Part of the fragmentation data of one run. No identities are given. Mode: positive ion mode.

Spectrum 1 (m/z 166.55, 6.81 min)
Top [50-100%]: [152.47]
High [15-50%]: [104.66, 119.83, 122.66, 133.65, 134.70, 138.84, 148.74]
Mid [4-15%]: [105.85, 106.48, 120.96, 132.69, 148.01, 154.44, 166.56]

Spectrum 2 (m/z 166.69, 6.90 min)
Top [50-100%]: [134.56, 148.74, 152.63]
High [15-50%]: [103.85, 104.65, 119.93, 151.99, 156.29, 166.71]
Mid [4-15%]: [101.79, 106.15, 120.66, 133.39, 139.08, 149.65]
Low [0-4%]: [136.72, 147.47]

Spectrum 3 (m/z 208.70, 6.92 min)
Top [50-100%]: [162.55, 190.61]
High [15-50%]: [94.49, 191.28, 194.58]
Mid [4-15%]: [104.55, 119.23, 138.61, 170.70, 175.54, 176.58, 193.58]

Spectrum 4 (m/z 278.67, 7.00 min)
Top [50-100%]: [148.72, 166.56, 204.50]
High [15-50%]: [188.91, 218.77, 219.64, 233.82, 250.62, 260.78, 264.56]
Mid [4-15%]: [174.83, 189.69, 232.47, 242.55, 278.72]
Low [0-4%]: [206.68]

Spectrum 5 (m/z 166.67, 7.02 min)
Top [50-100%]: [134.60, 148.66, 152.39, 166.74]
High [15-50%]: [104.69, 108.45]
Mid [4-15%]: [110.71, 119.95, 120.90, 125.03, 136.64, 163.64]

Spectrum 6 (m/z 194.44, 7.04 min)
Top [50-100%]: [161.54, 179.38, 194.73]
High [15-50%]: [164.17, 166.75, 176.90]
Mid [4-15%]: [68.74, 153.30, 160.57, 165.92, 174.74, 176.02, 181.31]
Low [0-4%]: [163.18, 180.02]

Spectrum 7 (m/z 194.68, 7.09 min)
Top [50-100%]: [161.44, 162.70, 179.56, 194.73]
High [15-50%]: [108.73, 117.00, 150.63, 166.70, 176.13, 176.95, 186.55]
Mid [4-15%]: [138.72, 148.84, 153.43, 180.49]
Low [0-4%]: [117.66]

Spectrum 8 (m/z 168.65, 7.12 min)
Top [50-100%]: [150.65]
High [15-50%]: [106.61, 124.76, 136.74]
Mid [4-15%]: [105.43, 108.81, 110.57, 135.50, 154.50, 168.67]
Low [0-4%]: [80.58, 112.53]

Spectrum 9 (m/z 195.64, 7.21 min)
Top [50-100%]: [163.54]
High [15-50%]: [162.36, 179.62]
Mid [4-15%]: [167.02, 175.17, 177.61, 178.47, 180.87, 181.67]
Low [0-4%]: [94.65, 176.87, 195.67]

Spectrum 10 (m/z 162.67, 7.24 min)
Top [50-100%]: [88.71, 106.70, 162.79]
High [15-50%]: [104.86, 118.77, 120.86, 130.75, 144.55, 148.56]
Mid [4-15%]: [100.48, 115.87, 123.65, 152.49]
Low [0-4%]: [116.56]

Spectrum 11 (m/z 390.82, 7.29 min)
Top [50-100%]: [148.88, 278.78]
High [15-50%]: [166.68]
Mid [4-15%]: [259.67, 260.38, 278.09]
Low [0-4%]: [112.48, 165.99, 180.78]

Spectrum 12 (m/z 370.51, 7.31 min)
Top [50-100%]: [354.73]
Mid [4-15%]: [258.55, 284.51, 296.36, 352.77]
Low [0-4%]: [150.68, 370.81]

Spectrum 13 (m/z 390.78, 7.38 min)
Top [50-100%]: [148.84, 278.65]
High [15-50%]: [166.63]
Mid [4-15%]: [260.35, 277.84, 381.45]
Low [0-4%]: [112.56, 149.64]

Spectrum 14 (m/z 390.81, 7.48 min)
Top [50-100%]: [148.85, 278.70]
High [15-50%]: [166.64, 260.32]
Mid [4-15%]: [112.60, 278.03]
Low [0-4%]: [259.24, 354.70]

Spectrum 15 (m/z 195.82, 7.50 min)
Top [50-100%]: [163.59]
High [15-50%]: [181.32, 195.74]
Mid [4-15%]: [161.69, 162.77, 176.89, 179.25, 179.97]
Low [0-4%]: [70.58, 118.05, 132.66, 150.46, 158.87, 173.12, 178.40]

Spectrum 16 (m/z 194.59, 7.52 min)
Top [50-100%]: [161.49, 179.45]
High [15-50%]: [90.75, 150.79, 162.50, 176.85, 178.57, 180.60, 194.83]
Mid [4-15%]: [134.80, 152.86, 165.84, 175.64, 184.18]
Low [0-4%]: [88.77, 166.57]

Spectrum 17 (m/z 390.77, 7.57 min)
Top [50-100%]: [148.86, 166.58, 278.63]
Mid [4-15%]: [112.47, 259.69, 260.39]
Low [0-4%]: [277.25, 382.71]

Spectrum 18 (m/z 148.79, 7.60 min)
Top [50-100%]: [116.55]
High [15-50%]: [134.42, 148.88]
Mid [4-15%]: [130.39]
Low [0-4%]: [80.87]

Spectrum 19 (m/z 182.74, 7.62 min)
Top [50-100%]: [154.60]
Mid [4-15%]: [126.63, 182.74]
Low [0-4%]: [164.72]

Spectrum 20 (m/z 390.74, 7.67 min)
Top [50-100%]: [148.85, 166.63, 278.70]
High [15-50%]: [260.36]
Mid [4-15%]: [112.24]
Low [0-4%]: [110.46, 258.99, 327.63, 346.54, 381.68, 386.89]

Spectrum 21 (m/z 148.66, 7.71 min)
Top [50-100%]: [116.55, 134.50, 148.82]
High [15-50%]: [130.06]
Mid [4-15%]: [101.85, 120.81, 131.24, 131.99, 133.09]
Low [0-4%]: [88.31, 138.37]

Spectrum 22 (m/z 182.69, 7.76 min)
Top [50-100%]: [154.65]
Mid [4-15%]: [126.65, 182.63]
Low [0-4%]: [164.67]

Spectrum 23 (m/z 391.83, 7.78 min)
Top [50-100%]: [148.87, 278.65]
High [15-50%]: [166.70, 260.36]
Mid [4-15%]: [112.72, 150.02, 279.73]
Low [0-4%]: [277.38]

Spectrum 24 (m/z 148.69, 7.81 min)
Top [50-100%]: [116.47]
High [15-50%]: [134.41, 148.86]
Mid [4-15%]: [83.77, 104.85, 117.53, 120.61, 130.65]
Low [0-4%]: [88.80, 129.71]

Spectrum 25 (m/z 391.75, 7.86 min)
Top [50-100%]: [148.87, 278.63]
High [15-50%]: [166.61, 260.25]
Mid [4-15%]: [112.55, 149.94, 277.84]
Low [0-4%]: [279.65]

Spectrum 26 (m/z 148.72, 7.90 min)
Top [50-100%]: [116.60, 134.50, 148.78]
Mid [4-15%]: [72.70, 84.69, 101.95, 120.53, 129.74, 133.01]
Low [0-4%]: [92.81, 133.81]

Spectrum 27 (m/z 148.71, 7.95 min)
Top [50-100%]: [116.47, 148.81]
High [15-50%]: [72.67, 130.61, 134.47]
Mid [4-15%]: [89.78, 111.81, 138.47]
Low [0-4%]: [85.86, 92.98, 104.36, 125.05]

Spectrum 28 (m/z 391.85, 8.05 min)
Top [50-100%]: [148.89, 166.64, 278.66]
High [15-50%]: [260.40]
Mid [4-15%]: [149.79, 277.77]
Low [0-4%]: [112.65, 165.93, 167.74, 259.23, 261.34, 279.59]

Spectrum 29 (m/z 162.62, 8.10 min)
Top [50-100%]: [106.66, 144.65, 162.75]
High [15-50%]: [86.59, 104.72, 116.13, 130.78, 147.63, 148.44]
Mid [4-15%]: [87.66, 88.50, 115.28, 117.96, 118.72, 129.60, 131.72, 150.50]

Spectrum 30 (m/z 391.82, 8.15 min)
Top [50-100%]: [148.88, 278.71]
High [15-50%]: [166.67, 260.43]
Mid [4-15%]: [258.38, 259.62, 278.06]
Low [0-4%]: [112.59, 149.79, 279.80]

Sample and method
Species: Pseudomonas aeruginosa
MS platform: LCQ Advantage
Study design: Pseudomonas aeruginosa PA14 was grown with or without the bile acid taurolithocholic acid (TLCA) to see how it alters specialized metabolism. Extracts were separated into fractions A-G and analysed by tandem MS, with media-only and media plus TLCA controls.
Strain: PA14
Treatment: untreated
Project: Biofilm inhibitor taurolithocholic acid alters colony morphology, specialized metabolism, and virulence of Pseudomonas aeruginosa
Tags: Bile acids, biofilms, taurolithocholic acid
